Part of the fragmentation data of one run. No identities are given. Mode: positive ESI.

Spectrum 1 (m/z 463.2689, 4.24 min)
ProductMz	103.078	193.139	203.137	209.143	217.123	231.083	232.893	235.086	270.083	275.144	283.075	312.185	314.838	315.184	318.013	370.846	377.222	401.144	407.862	427.338	434.240	439.249	446.860	447.891	460.272	460.342	460.770	463.270
norm. int.	19	11	10	11	11	9	15	9	9	9	15	9	10	11	14	15	13	11	14	12	11	10	9	10	13	8	18	100

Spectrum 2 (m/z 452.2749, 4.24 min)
ProductMz	87.049	103.075	109.064	117.053	133.079	147.099	162.105	177.116	191.129	197.083	208.098	221.918	248.163	264.069	292.959	303.173	312.840	336.883	350.105	354.849	354.870	356.900	383.118	387.387	434.224	443.834	449.245	450.268
norm. int.	24	100	17	31	32	39	33	20	25	21	18	32	27	22	20	21	25	21	16	25	25	18	27	19	24	23	19	20

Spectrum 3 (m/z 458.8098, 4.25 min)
ProductMz	87.044	89.062	97.026	103.073	140.984	147.102	148.107	178.063	186.093	209.136	239.147	249.161	267.175	268.162	271.154	284.215	298.189	313.181	320.885	322.887	367.379	375.225	389.477	393.180	403.229	419.218	439.991	457.277
norm. int.	62	91	48	100	32	72	38	50	32	39	37	37	45	57	33	33	35	30	38	40	47	39	37	31	47	32	37	41

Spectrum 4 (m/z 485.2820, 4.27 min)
ProductMz	87.087	89.059	103.074	103.091	117.081	117.994	123.039	131.110	147.100	177.118	180.104	199.091	227.135	246.146	275.197	283.153	378.799	410.847	416.194	420.833	436.790	463.760	480.148	481.163	482.769	482.817	482.906	485.278
norm. int.	6	13	22	6	7	6	6	6	16	8	7	8	5	8	5	6	6	5	5	9	7	10	7	5	16	10	5	100

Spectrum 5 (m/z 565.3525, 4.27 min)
ProductMz	147.101	163.129	193.043	193.109	202.130	203.071	208.066	221.134	233.072	284.850	326.324	371.136	380.347	391.114	403.066	422.994	436.856	441.082	450.718	480.560	503.299	507.491	516.508	519.501	544.095	559.324	563.354	565.358
norm. int.	8	9	11	9	9	10	8	9	17	8	10	8	16	8	10	8	8	10	10	7	10	8	8	8	8	9	21	100

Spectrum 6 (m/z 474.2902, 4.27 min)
ProductMz	103.078	109.065	117.088	133.086	134.101	147.101	162.115	177.107	202.124	235.070	249.093	252.182	275.088	279.035	279.117	291.012	301.112	313.180	331.168	348.025	360.195	389.393	407.240	410.482	413.260	430.831	433.211	471.009
norm. int.	100	19	24	59	16	18	22	38	28	15	20	25	18	21	17	19	19	15	15	21	20	24	16	15	23	15	17	16

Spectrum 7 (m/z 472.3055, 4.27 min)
ProductMz	103.074	104.078	133.085	147.101	148.107	177.111	184.119	191.125	210.045	227.059	249.162	270.205	274.156	287.094	301.095	301.192	327.194	369.254	369.383	401.147	403.855	415.253	421.185	421.242	443.273	454.788	460.000	470.289
norm. int.	35	17	30	100	25	33	36	33	39	44	19	19	13	22	71	25	22	22	45	16	42	27	9	26	23	26	31	39

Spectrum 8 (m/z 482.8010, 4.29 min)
ProductMz	103.076	117.094	133.084	147.106	180.110	213.149	237.136	271.102	304.896	328.058	332.866	348.200	352.900	357.860	358.199	361.181	364.089	374.824	421.401	436.098	443.929	446.084	456.259	458.135	463.478	464.876	471.006	481.140
norm. int.	69	38	45	35	55	78	49	81	52	57	46	46	59	34	64	37	39	100	44	51	53	41	44	35	50	41	51	36

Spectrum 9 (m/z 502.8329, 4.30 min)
ProductMz	87.049	103.076	133.087	137.061	147.103	191.135	235.079	252.191	267.174	284.114	299.915	311.199	340.876	342.226	347.157	378.895	382.081	387.206	389.219	413.852	421.770	457.088	458.290	465.878	497.183	500.125	501.275	502.837
norm. int.	35	100	85	27	50	36	32	38	41	51	45	35	30	45	30	47	26	37	30	33	28	30	28	34	31	28	63	33

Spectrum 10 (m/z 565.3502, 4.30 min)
ProductMz	133.089	190.052	221.143	228.065	261.032	273.076	276.124	277.180	283.084	300.844	305.174	341.139	344.823	358.095	393.090	401.428	420.844	422.333	454.384	468.771	469.304	505.333	514.267	517.589	532.009	563.230	563.322	563.362
norm. int.	74	59	100	44	64	66	58	60	85	43	56	45	64	91	66	64	54	86	81	51	60	42	56	68	46	54	57	64

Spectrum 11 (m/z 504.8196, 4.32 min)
ProductMz	103.074	109.103	133.084	151.082	161.120	173.107	205.117	239.084	249.117	275.172	296.848	302.862	341.106	343.303	358.724	360.372	369.372	375.223	376.225	382.770	389.838	390.207	423.666	434.772	439.311	485.939	486.343	502.854
norm. int.	99	38	58	45	100	53	28	33	36	29	28	35	29	35	55	33	33	38	29	40	33	42	42	28	48	42	30	36

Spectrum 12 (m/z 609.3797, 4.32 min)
ProductMz	124.123	133.089	170.998	192.077	267.177	287.151	308.008	308.043	315.253	315.660	317.189	339.106	342.060	361.058	374.853	387.144	406.217	428.917	432.872	437.231	445.261	464.821	500.474	548.820	582.820	597.124	607.871	609.383
norm. int.	8	8	6	6	6	7	6	7	7	9	7	7	6	6	6	7	7	8	7	10	6	8	6	11	8	6	6	100

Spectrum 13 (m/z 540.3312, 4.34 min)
ProductMz	102.068	103.074	117.090	118.091	147.100	161.126	177.110	192.138	261.132	261.172	270.919	275.172	283.170	284.176	303.180	328.199	339.979	353.203	374.278	429.900	433.044	433.468	451.496	480.486	501.173	507.500	527.009	538.283
norm. int.	33	100	50	26	57	28	39	22	24	23	21	21	32	21	27	22	25	21	29	31	27	21	27	21	23	52	22	34

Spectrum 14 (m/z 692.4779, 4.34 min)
ProductMz	103.081	147.117	158.091	183.143	207.105	250.175	258.041	274.079	297.196	412.353	419.827	427.078	459.817	488.187	489.199	508.263	530.163	542.301	551.659	552.392	631.589	647.717	659.220	663.173	673.215	689.231	689.287	692.481
norm. int.	11	14	8	10	11	8	9	11	11	13	9	10	13	8	7	7	12	16	7	8	8	7	8	7	8	11	17	100

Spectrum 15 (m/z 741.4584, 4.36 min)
ProductMz	93.033	117.090	161.098	186.083	215.120	223.099	248.141	281.174	375.185	383.333	386.814	421.185	426.094	443.232	455.731	506.824	517.763	545.970	574.724	585.183	601.301	604.887	637.341	683.388	719.106	737.509	738.499	741.463
norm. int.	3	4	3	2	2	3	3	2	3	2	3	4	3	3	4	3	4	3	3	3	4	3	4	2	3	5	3	100

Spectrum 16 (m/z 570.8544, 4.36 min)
ProductMz	89.058	103.072	117.094	128.077	133.088	145.051	147.101	151.089	177.121	205.147	224.157	227.123	265.171	266.201	270.191	302.696	325.212	334.189	343.103	363.186	380.215	417.822	420.715	435.834	524.175	538.051	554.025	570.862
norm. int.	82	69	54	24	79	20	96	29	49	21	20	21	20	21	21	28	29	24	25	21	20	24	28	26	24	27	25	100

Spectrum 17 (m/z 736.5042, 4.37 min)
ProductMz	103.076	131.110	133.085	135.105	147.095	162.123	177.114	205.049	220.075	259.174	267.181	275.055	308.006	324.106	368.028	370.144	384.997	439.140	476.800	477.533	511.768	611.362	622.733	635.274	660.981	694.440	734.737	736.509
norm. int.	9	9	19	16	8	10	9	9	9	12	8	9	8	9	10	8	8	8	12	9	11	8	8	8	9	8	10	100

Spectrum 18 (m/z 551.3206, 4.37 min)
ProductMz	89.063	133.087	163.110	184.121	187.149	209.087	224.141	231.001	253.917	265.173	334.317	335.184	418.869	426.276	427.880	428.107	435.158	435.980	443.457	453.780	463.254	471.055	482.824	525.581	529.286	533.291	548.810	551.317
norm. int.	19	24	12	18	10	16	19	12	12	10	14	12	12	10	10	11	15	11	17	13	18	13	12	11	12	13	18	100

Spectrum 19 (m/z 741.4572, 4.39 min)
ProductMz	95.050	119.088	147.103	193.160	229.104	247.074	255.115	301.099	309.117	359.153	380.049	382.865	443.100	443.946	478.941	506.124	519.566	564.087	584.843	606.287	636.835	640.750	642.663	695.209	723.490	738.514	738.729	741.461
norm. int.	5	8	7	8	5	5	7	5	6	7	5	7	6	6	5	12	9	5	5	5	5	5	10	5	9	5	5	100

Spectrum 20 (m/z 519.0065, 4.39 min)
ProductMz	175.081	175.101	195.120	196.124	221.135	233.783	249.895	309.160	314.851	337.793	339.980	342.225	351.003	362.203	387.831	395.481	408.884	420.215	448.358	451.490	460.853	479.228	498.496	499.014	501.036	507.492	516.505	517.301
norm. int.	37	23	22	24	25	30	28	29	26	21	24	41	22	24	35	58	23	23	26	22	23	21	53	30	22	100	31	33

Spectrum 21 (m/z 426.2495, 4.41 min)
ProductMz	77.060	103.075	117.090	147.103	148.106	161.110	168.076	175.099	177.111	180.103	209.137	226.017	249.170	277.090	297.699	309.195	331.900	359.889	366.812	366.885	386.854	387.921	389.227	401.151	404.860	417.251	424.274	426.251
norm. int.	9	35	17	11	11	7	11	8	19	11	9	9	8	9	13	8	9	13	11	14	11	9	8	9	12	9	8	100

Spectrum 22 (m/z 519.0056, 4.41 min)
ProductMz	96.016	103.075	129.101	161.059	167.075	177.112	192.114	245.098	303.214	321.926	324.103	341.235	369.705	381.278	429.264	429.952	451.487	451.516	463.270	480.483	487.315	498.488	501.479	507.492	516.273	516.358	516.508	517.233
norm. int.	31	22	26	24	26	21	24	23	28	25	19	26	42	24	22	26	24	25	23	20	27	50	33	100	29	22	47	21

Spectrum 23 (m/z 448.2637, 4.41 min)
ProductMz	89.058	103.075	117.093	133.089	147.101	165.098	173.098	177.114	180.115	184.124	189.039	199.094	209.138	214.922	221.066	224.135	232.943	247.091	267.109	267.180	286.172	341.208	357.240	445.296	445.756	445.786	446.286	448.266
norm. int.	18	66	33	32	26	17	19	32	23	18	17	27	17	18	24	20	24	18	18	17	17	17	18	23	47	18	34	100

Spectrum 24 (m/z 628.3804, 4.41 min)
ProductMz	87.050	103.077	133.087	141.058	147.103	161.099	175.125	177.113	181.055	181.088	188.111	228.146	235.157	235.869	255.160	257.164	264.881	347.098	415.198	443.251	448.544	456.809	471.134	499.277	526.297	544.328	572.510	622.841
norm. int.	34	100	58	33	47	31	47	45	32	33	42	40	37	38	31	32	43	30	33	29	32	41	49	33	33	35	39	35

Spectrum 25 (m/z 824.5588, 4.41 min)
ProductMz	89.065	191.132	197.078	221.127	254.092	271.114	331.147	339.128	344.150	362.195	417.252	429.931	434.811	453.333	483.142	502.237	507.783	521.785	537.851	595.690	603.318	622.201	728.654	758.945	775.934	786.207	822.306	824.557
norm. int.	8	12	10	9	11	9	9	9	9	10	10	9	9	20	9	11	11	10	10	9	9	10	11	9	14	8	9	100

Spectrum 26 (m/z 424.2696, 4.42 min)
ProductMz	103.070	117.088	123.133	133.089	147.101	148.107	177.046	177.110	221.134	226.094	237.077	245.076	249.177	254.884	261.148	280.047	281.095	292.856	309.181	311.224	312.104	325.658	325.844	330.381	331.050	376.013	400.267	422.283
norm. int.	26	100	27	43	55	26	30	27	26	34	24	29	23	21	36	24	29	30	28	21	20	34	33	23	39	26	21	23

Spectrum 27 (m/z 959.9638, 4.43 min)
ProductMz	147.097	249.177	345.137	348.042	449.155	510.240	597.203	616.150	640.466	643.663	654.760	668.205	682.704	693.390	705.171	727.675	745.873	782.453	801.279	837.982	838.317	867.804	906.439	938.325	940.257	951.506	957.643	959.962
norm. int.	22	14	18	13	15	15	14	17	13	13	16	16	18	19	16	15	14	16	17	16	15	18	14	15	13	18	17	100

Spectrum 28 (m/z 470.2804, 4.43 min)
ProductMz	87.045	103.075	117.092	133.088	147.099	153.098	158.093	177.115	180.104	191.128	195.110	235.088	257.079	271.106	275.169	289.170	297.178	311.065	312.183	323.217	403.277	434.974	467.267	467.769	467.926	468.279	468.309	470.275
norm. int.	8	27	17	10	7	6	7	17	8	8	8	5	6	5	6	5	5	6	6	8	6	5	15	19	6	5	6	100

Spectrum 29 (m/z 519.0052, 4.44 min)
ProductMz	93.014	150.134	169.005	183.063	233.119	246.920	265.132	277.924	291.106	303.161	304.192	321.946	337.953	343.783	344.777	358.976	394.027	409.147	428.908	433.941	454.935	456.299	478.466	479.204	489.307	498.488	507.500	510.005
norm. int.	33	23	22	39	21	19	30	25	19	28	22	32	19	22	26	37	22	23	21	19	22	25	40	20	28	63	100	21

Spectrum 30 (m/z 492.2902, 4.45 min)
ProductMz	89.057	103.077	131.113	135.100	140.095	147.102	160.089	161.113	161.159	180.105	181.117	208.054	275.345	337.066	359.199	433.245	442.822	471.188	475.257	489.274	489.793	490.306	492.290
norm. int.	6	28	5	6	6	25	6	8	6	6	5	7	6	6	6	7	6	6	6	11	17	9	100

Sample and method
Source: Homo sapiens
MS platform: maXis
Study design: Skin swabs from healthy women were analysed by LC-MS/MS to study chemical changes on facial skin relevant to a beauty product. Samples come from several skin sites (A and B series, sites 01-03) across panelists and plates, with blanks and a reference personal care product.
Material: facial skin swab
Extract: ethanol-water 1:1
Clinical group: healthy
Method: C18 reverse phase, ESI positive, maXis
Data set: Shiseido skin samples
Accession: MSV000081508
